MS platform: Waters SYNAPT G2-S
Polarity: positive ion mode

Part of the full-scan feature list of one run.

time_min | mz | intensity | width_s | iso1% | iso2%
12.21 | 270.099 | 3.0e2 | 17 | - | -
12.24 | 939.665 | 5.5e2 | 9 | - | -
12.24 | 766.615 | 2.5e2 | 8 | - | -
12.27 | 613.054 | 5.3e2 | 21 | - | -
12.27 | 181.122 | 4.7e2 | 25 | - | -
12.27 | 746.516 | 4.6e2 | 27 | - | -
12.27 | 799.563 | 4.2e2 | 23 | - | -
12.27 | 840.287 | 4.1e2 | 36 | - | -
12.27 | 706.496 | 4.1e2 | 19 | - | -
12.27 | 135.116 | 3.9e2 | 63 | - | -
12.31 | 277.213 | 4.4e2 | 21 | - | -
12.31 | 937.648 | 4.2e2 | 21 | - | -
12.34 | 597.081 | 5.5e2 | 23 | - | -
12.34 | 635.379 | 4.8e2 | 23 | - | -
12.34 | 641.527 | 4.1e2 | 15 | - | -
12.40 | 191.143 | 4.3e2 | 23 | - | -
12.40 | 228.268 | 4.1e2 | 59 | - | -
12.40 | 427.278 | 3.5e2 | 32 | - | -
12.40 | 332.330 | 3.2e2 | 47 | - | -
12.43 | 789.587 | 4.8e2 | 23 | - | -
12.43 | 491.370 | 3.7e2 | 31 | - | -
12.43 | 939.648 | 3.5e2 | 13 | - | -
12.46 | 634.447 | 5.4e2 | 29 | 62 | -
12.46 | 482.368 | 3.6e2 | 38 | - | -
12.46 | 855.582 | 3.6e2 | 17 | - | -
12.46 | 171.149 | 3.2e2 | 36 | - | -
12.46 | 615.493 | 2.9e2 | 19 | - | -
12.46 | 617.383 | 2.6e2 | 15 | - | -
12.50 | 483.368 | 5.6e2 | 56 | - | -
12.50 | 981.682 | 5.2e2 | 17 | - | -
12.50 | 789.542 | 5.0e2 | 17 | - | -
12.50 | 722.502 | 4.9e2 | 19 | - | -
12.50 | 642.507 | 4.5e2 | 19 | - | -
12.50 | 810.590 | 3.9e2 | 11 | - | -
12.50 | 505.386 | 3.2e2 | 19 | - | -
12.50 | 218.153 | 2.6e2 | 31 | - | -
12.53 | 590.422 | 5.6e2 | 17 | - | -
12.53 | 117.070 | 5.6e2 | 25 | - | -
12.53 | 621.542 | 5.4e2 | 51 | - | -
12.53 | 883.697 | 4.7e2 | 19 | - | -
12.53 | 523.472 | 4.3e2 | 37 | - | -
12.53 | 645.468 | 3.8e2 | 19 | - | -
12.53 | 733.519 | 3.5e2 | 19 | - | -
12.53 | 916.691 | 3.5e2 | 23 | - | -
12.56 | 367.335 | 5.3e2 | 32 | - | -
12.56 | 291.230 | 4.7e2 | 17 | - | -
12.56 | 649.517 | 4.7e2 | 15 | - | -
12.56 | 785.598 | 4.4e2 | 11 | - | -
12.56 | 717.531 | 4.1e2 | 27 | - | -
12.56 | 503.372 | 3.9e2 | 23 | - | -
12.56 | 255.210 | 3.7e2 | 25 | - | -
12.62 | 803.599 | 5.0e2 | 19 | - | -
12.62 | 754.620 | 4.8e2 | 17 | - | -
12.62 | 331.223 | 4.0e2 | 23 | - | -
12.62 | 962.711 | 3.9e2 | 21 | - | -
12.62 | 803.546 | 3.7e2 | 27 | - | -
12.62 | 885.711 | 3.3e2 | 46 | - | -
12.62 | 281.051 | 3.1e2 | 17 | - | -
12.65 | 635.543 | 5.8e2 | 63 | - | -
12.65 | 669.529 | 4.5e2 | 9 | - | -
12.65 | 804.597 | 4.5e2 | 15 | - | -
12.65 | 788.570 | 3.1e2 | 13 | - | -
12.69 | 664.532 | 4.5e2 | 25 | - | -
12.72 | 945.724 | 5.7e2 | 15 | 70 | -
12.72 | 774.541 | 5.0e2 | 22 | - | -
12.75 | 799.560 | 5.6e2 | 19 | - | -
12.75 | 971.648 | 4.9e2 | 38 | - | -
12.75 | 762.587 | 4.4e2 | 19 | - | -
12.75 | 483.364 | 4.0e2 | 18 | - | -
12.75 | 949.703 | 3.7e2 | 18 | - | -
12.75 | 745.592 | 3.2e2 | 11 | - | -
12.81 | 78.999 | 5.7e2 | 16 | - | -
12.81 | 759.582 | 5.2e2 | 16 | - | -
12.81 | 718.508 | 4.7e2 | 27 | - | -
12.81 | 171.149 | 3.6e2 | 11 | - | -
12.85 | 791.577 | 5.6e2 | 21 | - | -
12.85 | 801.613 | 5.6e2 | 19 | - | -
12.85 | 659.537 | 5.3e2 | 33 | - | -
12.85 | 693.537 | 5.3e2 | 23 | - | -
12.85 | 606.466 | 4.8e2 | 22 | - | -
12.85 | 735.548 | 4.5e2 | 12 | - | -
12.85 | 536.222 | 4.4e2 | 27 | - | -
12.85 | 88.004 | 4.4e2 | 14 | - | -
12.85 | 117.960 | 4.2e2 | 16 | - | -
12.88 | 745.539 | 5.8e2 | 38 | - | -
12.88 | 900.695 | 5.7e2 | 38 | - | -
12.88 | 968.714 | 5.3e2 | 41 | - | -
12.88 | 857.583 | 5.1e2 | 34 | - | -
12.88 | 263.236 | 5.1e2 | 31 | - | -
12.88 | 818.355 | 3.7e2 | 61 | - | -
12.91 | 815.549 | 5.4e2 | 16 | - | -
12.91 | 729.562 | 5.0e2 | 19 | - | -
12.91 | 774.559 | 4.4e2 | 22 | - | -
12.91 | 477.356 | 4.3e2 | 20 | - | -
12.91 | 763.605 | 4.0e2 | 20 | - | -
12.95 | 126.960 | 5.8e2 | 35 | - | -
12.95 | 853.655 | 5.5e2 | 14 | - | -
12.95 | 884.659 | 5.3e2 | 35 | - | -
12.95 | 789.612 | 5.1e2 | 37 | - | -
12.95 | 925.714 | 4.9e2 | 29 | - | -
12.95 | 677.467 | 4.8e2 | 46 | - | -
12.95 | 810.598 | 4.4e2 | 19 | - | -
12.98 | 927.628 | 5.7e2 | 27 | - | -
12.98 | 102.954 | 5.4e2 | 50 | - | -
12.98 | 743.518 | 5.3e2 | 19 | - | -
12.98 | 924.687 | 4.9e2 | 21 | - | -
12.98 | 790.574 | 4.8e2 | 23 | - | -
13.04 | 125.107 | 4.9e2 | 22 | - | -
13.04 | 557.200 | 4.2e2 | 18 | - | -
13.04 | 662.501 | 4.2e2 | 30 | - | -
13.07 | 749.587 | 5.8e2 | 31 | - | -
13.07 | 623.497 | 5.7e2 | 29 | - | -
13.07 | 969.707 | 5.6e2 | 16 | - | -
13.07 | 982.693 | 4.7e2 | 12 | - | -
13.11 | 881.593 | 5.6e2 | 18 | - | -
13.11 | 625.515 | 5.5e2 | 20 | - | -
13.11 | 550.427 | 5.4e2 | 39 | - | -
13.11 | 972.661 | 5.0e2 | 29 | - | -
13.11 | 909.618 | 4.4e2 | 14 | - | -
13.11 | 170.096 | 4.2e2 | 25 | - | -
13.11 | 195.122 | 4.0e2 | 20 | - | -
13.14 | 479.372 | 5.7e2 | 20 | - | -
13.17 | 161.082 | 5.5e2 | 31 | - | -
13.17 | 633.634 | 4.5e2 | 29 | - | -
13.17 | 783.649 | 4.3e2 | 16 | - | -
13.17 | 182.961 | 4.2e2 | 41 | - | -
13.21 | 708.502 | 5.8e2 | 12 | - | -
13.21 | 745.586 | 4.8e2 | 37 | - | -
13.21 | 818.570 | 4.7e2 | 27 | - | -
13.21 | 791.523 | 4.6e2 | 16 | - | -
13.21 | 897.623 | 4.2e2 | 18 | - | -
13.26 | 149.023 | 5.8e2 | 52 | - | -
13.26 | 808.665 | 5.6e2 | 31 | - | -
13.30 | 939.654 | 5.5e2 | 20 | - | -
13.30 | 724.604 | 4.0e2 | 29 | - | -
13.30 | 285.093 | 3.9e2 | 29 | - | -
13.33 | 733.593 | 5.8e2 | 23 | - | -
13.33 | 975.685 | 5.7e2 | 37 | - | -
13.33 | 703.558 | 5.7e2 | 60 | - | -
13.33 | 831.568 | 5.6e2 | 56 | - | -
13.33 | 764.606 | 5.5e2 | 14 | - | -
13.33 | 973.680 | 4.8e2 | 23 | - | -
13.37 | 859.606 | 5.6e2 | 24 | - | -
13.37 | 355.282 | 4.6e2 | 33 | - | -
13.37 | 820.575 | 3.6e2 | 21 | - | -
13.40 | 893.643 | 5.6e2 | 37 | - | -
13.40 | 791.536 | 5.6e2 | 21 | - | -
13.40 | 517.209 | 4.4e2 | 27 | - | -
13.49 | 125.082 | 5.3e2 | 46 | - | -
13.49 | 869.715 | 4.9e2 | 14 | - | -
13.49 | 453.783 | 4.6e2 | 16 | - | -
13.52 | 505.387 | 5.8e2 | 41 | - | -
13.52 | 698.585 | 5.3e2 | 27 | - | -
13.52 | 182.962 | 5.2e2 | 18 | - | -
13.52 | 164.118 | 5.1e2 | 21 | - | -
13.56 | 927.633 | 5.5e2 | 23 | - | -
13.56 | 651.528 | 5.5e2 | 39 | - | -
13.56 | 749.509 | 5.4e2 | 41 | - | -
13.56 | 631.620 | 5.1e2 | 16 | - | -
13.56 | 505.182 | 4.7e2 | 9 | - | -
13.56 | 838.672 | 4.6e2 | 18 | - | -
13.56 | 907.695 | 4.6e2 | 18 | - | -
13.56 | 174.090 | 4.4e2 | 21 | - | -
13.59 | 741.562 | 5.7e2 | 23 | - | -
13.68 | 95.060 | 5.3e2 | 16 | - | -
13.68 | 550.429 | 5.0e2 | 21 | - | -
13.68 | 193.143 | 4.0e2 | 23 | - | -
13.72 | 747.555 | 5.7e2 | 23 | - | -
13.72 | 969.666 | 5.7e2 | 41 | - | -
13.72 | 670.548 | 5.6e2 | 16 | - | -
13.72 | 189.113 | 5.5e2 | 47 | - | -
13.75 | 133.063 | 5.8e2 | 41 | - | -
13.75 | 871.660 | 5.6e2 | 39 | - | -
13.75 | 797.619 | 5.3e2 | 18 | - | -
13.78 | 747.525 | 5.7e2 | 14 | - | -
13.78 | 846.648 | 5.4e2 | 20 | - | -
13.78 | 505.351 | 5.3e2 | 47 | - | -
13.78 | 749.586 | 4.6e2 | 18 | - | -
13.85 | 962.693 | 5.6e2 | 25 | - | -
13.85 | 947.679 | 5.2e2 | 18 | - | -
13.91 | 843.576 | 5.7e2 | 37 | - | -
13.91 | 855.630 | 5.4e2 | 16 | - | -
13.91 | 625.515 | 4.9e2 | 14 | - | -
13.98 | 747.579 | 5.8e2 | 37 | - | -
13.98 | 912.655 | 5.1e2 | 19 | - | -
14.04 | 602.518 | 5.8e2 | 37 | - | -
14.04 | 547.469 | 5.3e2 | 8 | - | -
14.04 | 614.441 | 5.1e2 | 10 | - | -
14.08 | 843.625 | 5.5e2 | 29 | - | -
14.14 | 736.537 | 4.6e2 | 16 | - | -
14.17 | 733.544 | 5.8e2 | 15 | - | -
14.17 | 831.592 | 5.6e2 | 14 | - | -
14.20 | 739.485 | 5.7e2 | 14 | - | -
14.24 | 768.626 | 5.8e2 | 22 | - | -
